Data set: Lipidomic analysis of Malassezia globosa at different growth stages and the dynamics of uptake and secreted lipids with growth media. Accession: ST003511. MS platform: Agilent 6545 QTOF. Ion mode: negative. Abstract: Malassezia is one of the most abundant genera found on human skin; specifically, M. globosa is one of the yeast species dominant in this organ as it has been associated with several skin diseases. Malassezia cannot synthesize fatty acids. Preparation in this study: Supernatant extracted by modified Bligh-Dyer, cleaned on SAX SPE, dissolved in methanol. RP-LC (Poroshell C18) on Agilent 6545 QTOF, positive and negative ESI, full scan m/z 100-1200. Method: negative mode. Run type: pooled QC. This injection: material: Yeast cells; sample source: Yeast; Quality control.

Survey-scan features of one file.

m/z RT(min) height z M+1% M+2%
656.516 16.65 1.2e3 - - -
201.056 16.65 1.0e3 - - -
223.029 16.66 2.6e3 - - -
1314.303 16.67 1.2e3 - - -
218.053 16.67 1.1e3 - - -
297.049 16.68 1.2e3 - - -
162.007 16.68 1.1e3 - - -
1315.302 16.69 2.8e3 1 116 -
173.011 16.69 1.2e3 - - -
240.060 16.69 1.1e3 - - -
116.026 16.71 1.2e3 - - -
163.004 16.71 1.1e3 - - -
234.027 16.76 1.5e3 - - -
128.001 16.76 1.3e3 - - -
490.317 16.76 1.3e3 1 29 -
502.324 16.76 1.0e3 - - -
104.021 16.77 1.3e3 - - -
217.035 16.79 1.2e3 - - -
104.001 16.80 1.6e3 - - -
235.023 16.81 1.1e3 - - -
278.033 16.81 1.0e3 - - -
202.999 16.83 1.0e3 - - -
147.009 16.84 2.3e3 - - -
1256.296 16.87 2.0e3 1 108 59
1255.298 16.87 1.5e3 - - -
1201.288 16.87 1.4e3 1 112 89
132.923 16.87 2.8e3 - - -
1158.296 16.87 2.1e3 1 94 58
177.017 16.87 1.2e3 - - -
1226.286 16.88 2.8e3 - - -
1157.296 16.88 1.7e3 - - -
176.004 16.88 1.1e3 - - -
1243.293 16.88 1.1e3 1 69 84
1215.282 16.89 1.2e3 1 79 -
218.031 16.92 1.4e3 - - -
159.032 16.93 1.0e3 - - -
162.007 16.93 1.0e3 - - -
429.304 16.94 1.8e3 - - -
235.023 16.94 1.3e3 - - -
529.322 16.95 1.5e3 - - -
116.929 16.96 1.9e3 - - -
472.315 16.98 1.2e3 - - -
142.925 16.99 1.5e3 - - -
128.999 16.99 1.2e3 - - -
248.971 17.00 1.4e3 - - -
501.308 17.02 1.2e3 - - -
969.008 17.02 1.1e3 - - -
201.055 17.02 1.1e3 - - -
234.027 17.04 1.4e3 - - -
129.004 17.04 1.2e3 - - -
160.010 17.05 1.4e3 - - -
1157.169 17.06 1.4e3 - - -
132.868 17.07 1.3e3 - - -
997.080 17.07 1.2e3 1 57 -
1085.131 17.08 1.7e3 - - -
1159.169 17.08 1.6e3 - - -
1087.129 17.08 2.1e3 1 66 45
995.080 17.10 1.2e3 1 94 -
1160.167 17.10 1.1e3 - - -
1086.130 17.10 2.0e3 - - -
247.025 17.11 1.3e3 - - -
1158.169 17.11 1.3e3 - - -
173.010 17.12 1.1e3 - - -
182.988 17.12 1.4e3 - - -
713.623 17.15 2.9e3 1 47 18
139.007 17.15 1.6e3 - - -
220.028 17.17 1.1e3 - - -
461.331 17.17 1.1e3 - - -
462.314 17.18 1.4e3 - - -
200.021 17.18 1.3e3 - - -
490.319 17.18 1.3e3 - - -
177.017 17.20 1.5e3 - - -
247.061 17.21 1.8e3 - - -
104.001 17.23 1.3e3 - - -
128.998 17.23 1.0e3 - - -
505.318 17.23 1.0e3 - - -
175.021 17.24 1.5e3 - - -
176.021 17.24 1.1e3 - - -
186.956 17.26 1.2e3 - - -
173.010 17.26 1.0e3 - - -
460.315 17.26 2.6e3 - - -
501.308 17.29 1.0e3 - - -
221.025 17.30 1.1e3 - - -
159.022 17.31 1.1e3 - - -
560.330 17.32 1.1e3 - - -
1026.163 17.33 1.4e3 1 97 55
189.023 17.34 1.0e3 - - -
149.004 17.37 1.7e3 - - -
1025.163 17.37 1.2e3 - - -
1219.136 17.41 1.0e3 - - -
113.003 17.42 1.8e3 - - -
532.321 17.43 1.5e3 - - -
128.998 17.44 1.1e3 - - -
490.318 17.45 1.0e3 - - -
503.322 17.46 1.2e3 - - -
160.008 17.46 1.1e3 - - -
246.065 17.46 1.1e3 - - -
1137.271 17.47 1.2e3 1 97 81
182.988 17.47 1.1e3 - - -
233.030 17.47 1.0e3 - - -
1089.127 17.50 1.1e3 - - -
1157.169 17.50 1.4e3 - - -
220.012 17.50 1.2e3 - - -
1085.131 17.51 2.2e3 1 108 -
995.080 17.51 1.6e3 1 81 75
217.035 17.51 1.1e3 - - -
156.014 17.52 1.6e3 - - -
206.015 17.52 1.3e3 - - -
1087.129 17.52 2.4e3 1 78 -
1158.169 17.52 1.7e3 1 99 89
129.001 17.52 1.3e3 - - -
249.021 17.55 1.6e3 - - -
501.307 17.55 1.4e3 - - -
490.321 17.55 1.1e3 - - -
458.318 17.55 1.0e3 - - -
218.929 17.56 2.2e3 - - -
219.049 17.58 1.8e3 - - -
193.012 17.58 1.2e3 - - -
189.022 17.59 1.4e3 - - -
201.056 17.60 1.4e3 - - -
190.019 17.61 1.8e3 - - -
1393.319 17.61 1.5e3 - - -
240.061 17.62 1.1e3 - - -
1389.321 17.62 2.4e3 1 101 106
313.079 17.63 3.1e3 - - -
223.029 17.63 2.6e3 - - -
314.079 17.63 1.5e3 - - -
257.937 17.64 1.2e3 - - -
461.332 17.67 1.4e3 - - -
502.324 17.67 1.1e3 - - -
175.873 17.68 1.4e3 - - -
107.025 17.69 1.1e3 - - -
142.925 17.70 1.1e3 - - -
163.004 17.71 1.2e3 - - -
128.002 17.72 1.2e3 - - -
232.013 17.74 1.7e3 - - -
487.354 17.74 1.5e3 - - -
607.461 17.74 1.0e3 - - -
445.318 17.74 1.5e3 - - -
713.622 17.75 1.2e3 - - -
326.189 17.76 1.2e3 - - -
543.317 17.77 1.1e3 - - -
559.323 17.77 1.1e3 - - -
284.269 17.78 1.6e3 - - -
207.011 17.78 1.4e3 - - -
219.029 17.78 1.5e3 - - -
381.234 17.79 1.1e3 - - -
339.328 17.79 1.2e3 - - -
247.025 17.79 1.0e3 - - -
162.007 17.80 1.0e3 - - -
501.310 17.82 1.2e3 - - -
503.326 17.83 1.1e3 - - -
248.971 17.84 1.7e3 - - -
218.053 17.85 1.2e3 - - -
747.618 17.86 1.1e3 - - -
1233.315 17.87 1.8e3 1 81 49
134.894 17.87 1.5e3 - - -
1025.161 17.88 1.3e3 1 78 76
1276.308 17.88 1.3e3 1 92 78
1232.316 17.89 2.1e3 - - -
1231.315 17.89 1.6e3 - - -
218.032 17.89 1.2e3 - - -
1329.316 17.89 1.1e3 1 125 -
1287.305 17.89 1.0e3 1 95 94
1300.305 17.89 2.5e3 - - -
174.007 17.89 2.4e3 - - -
1331.313 17.89 1.8e3 1 64 48
418.326 17.89 1.2e3 - - -
461.330 17.93 1.4e3 - - -
176.020 17.93 1.2e3 - - -
1272.257 17.94 1.4e3 1 94 63
529.322 17.94 1.2e3 - - -
1271.255 17.96 1.4e3 - - -
175.021 17.97 1.3e3 - - -
177.017 17.97 1.2e3 - - -
219.028 17.97 1.2e3 - - -
173.008 17.97 1.1e3 - - -
123.902 17.98 1.2e3 - - -
284.268 18.01 1.3e3 - - -
174.024 18.02 1.6e3 - - -
129.000 18.02 1.3e3 - - -
665.553 18.02 1.1e3 - - -
415.321 18.03 1.9e3 - - -
335.013 18.03 1.4e3 - - -
234.026 18.03 1.3e3 - - -
217.012 18.06 1.1e3 - - -
186.007 18.08 1.6e3 - - -
461.330 18.10 1.4e3 - - -
113.003 18.10 1.7e3 - - -
770.546 18.10 1.0e3 - - -
205.052 18.10 1.0e3 - - -
443.320 18.10 1.0e3 - - -
782.548 18.11 1.9e3 - - -
741.535 18.12 1.4e3 - - -
728.540 18.12 1.5e3 - - -
702.537 18.12 1.2e3 1 61 -
478.321 18.12 1.0e3 - - -
684.549 18.13 2.6e3 - - -
1219.135 18.13 1.8e3 1 78 -
799.541 18.13 1.2e3 1 69 -
